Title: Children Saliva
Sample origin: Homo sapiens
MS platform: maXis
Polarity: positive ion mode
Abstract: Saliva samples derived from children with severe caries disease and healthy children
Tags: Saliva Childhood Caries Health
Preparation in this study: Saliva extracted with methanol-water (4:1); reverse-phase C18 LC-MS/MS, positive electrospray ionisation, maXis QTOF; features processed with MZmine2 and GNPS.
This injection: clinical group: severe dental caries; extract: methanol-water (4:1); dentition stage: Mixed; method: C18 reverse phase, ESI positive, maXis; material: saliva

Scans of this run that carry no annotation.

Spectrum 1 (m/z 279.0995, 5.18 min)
Strong, > 10 %:
126.949	135.083	197.090	212.121	260.027	277.229	279.101
Weak, ≤ 10 %:
149.019	172.177	196.931	217.115	228.032	259.895	263.246	273.107

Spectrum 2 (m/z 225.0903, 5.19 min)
Strong, > 10 %:
98.961	105.032	113.962	117.979	125.989	136.931	138.980	141.959	143.968	159.946	165.071	166.094	169.085	183.950	183.968	184.969	197.094	198.101	201.975	202.968	207.157	225.089
Weak, ≤ 10 %:
208.009	209.265

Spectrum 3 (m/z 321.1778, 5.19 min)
Strong, > 10 %:
107.087	177.090	189.166	194.834	207.094	261.118	278.223	279.098	280.102	283.161	297.845	318.878	319.222
Weak, ≤ 10 %:
236.829

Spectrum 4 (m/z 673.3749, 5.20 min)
Strong, > 10 %:
161.940	177.090	193.117	207.099	208.096	264.938	283.152	284.159	314.851	359.205	360.204	361.208	404.795	437.182	507.163	524.945	578.003	586.528	632.759	673.371
Weak, ≤ 10 %:
225.072	301.167	363.748	365.243	369.191	377.224	381.174	404.997	472.142	511.231	513.105	513.416	541.127	589.789	612.770	627.359

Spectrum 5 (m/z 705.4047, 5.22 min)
Strong, > 10 %:
177.088	207.098	237.095	283.150	284.155	332.934	359.203	418.905	509.322	673.368	674.355	674.389	675.379
Weak, ≤ 10 %:
156.985	167.068	178.090	208.105	210.940	273.984	282.269	285.161	301.168	351.166	360.217	361.208	399.911	460.951	528.697	531.052	617.836	625.199	625.945	633.368	645.852	686.011	691.214

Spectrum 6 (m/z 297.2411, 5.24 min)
Strong, > 10 %:
97.059	103.072	172.957	189.122	212.831	221.152	222.191	228.991	242.040	254.049	257.246	258.248	264.246	279.235	280.061
Weak, ≤ 10 %:
159.079

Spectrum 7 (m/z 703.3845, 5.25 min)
Strong, > 10 %:
169.153	177.088	207.098	239.988	254.151	283.150	284.153	308.871	316.977	329.187	357.905	358.859	359.205	364.906	377.221	394.346	410.046	412.423	426.744	443.057	446.169	449.136	500.009	503.217	513.105	547.119	548.306	561.206	627.332	632.903	637.665	639.506	644.002	669.018	673.383	703.379

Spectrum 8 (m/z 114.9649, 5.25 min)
Strong, > 10 %:
90.945	114.966

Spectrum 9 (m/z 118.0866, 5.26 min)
Strong, > 10 %:
118.085
Weak, ≤ 10 %:
112.977

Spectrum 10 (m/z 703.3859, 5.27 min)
Strong, > 10 %:
177.086	207.100	208.107	249.837	277.108	283.148	284.163	299.153	322.997	323.134	359.208	367.146	372.334	377.217	378.199	454.714	534.979	539.053	597.092	626.023	644.006	652.988	674.390	680.890
Weak, ≤ 10 %:
184.072	230.836	341.031	371.105	431.138	464.134	549.664	592.973	621.010	656.048	661.980	685.960

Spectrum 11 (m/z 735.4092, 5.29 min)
Strong, > 10 %:
124.087	177.088	207.099	236.987	239.209	253.143	265.977	283.152	284.174	308.799	315.969	326.279	359.204	373.255	377.216	386.362	386.846	408.290	418.160	434.264	452.132	457.366	490.236	491.086	497.785	520.849	527.699	544.519	555.164	555.936	569.206	658.959	660.267	703.393	703.434
Weak, ≤ 10 %:
318.870

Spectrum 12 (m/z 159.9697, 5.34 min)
Strong, > 10 %:
89.943	97.969	116.989	118.979	128.949	130.969	141.957	159.972
Weak, ≤ 10 %:
116.033
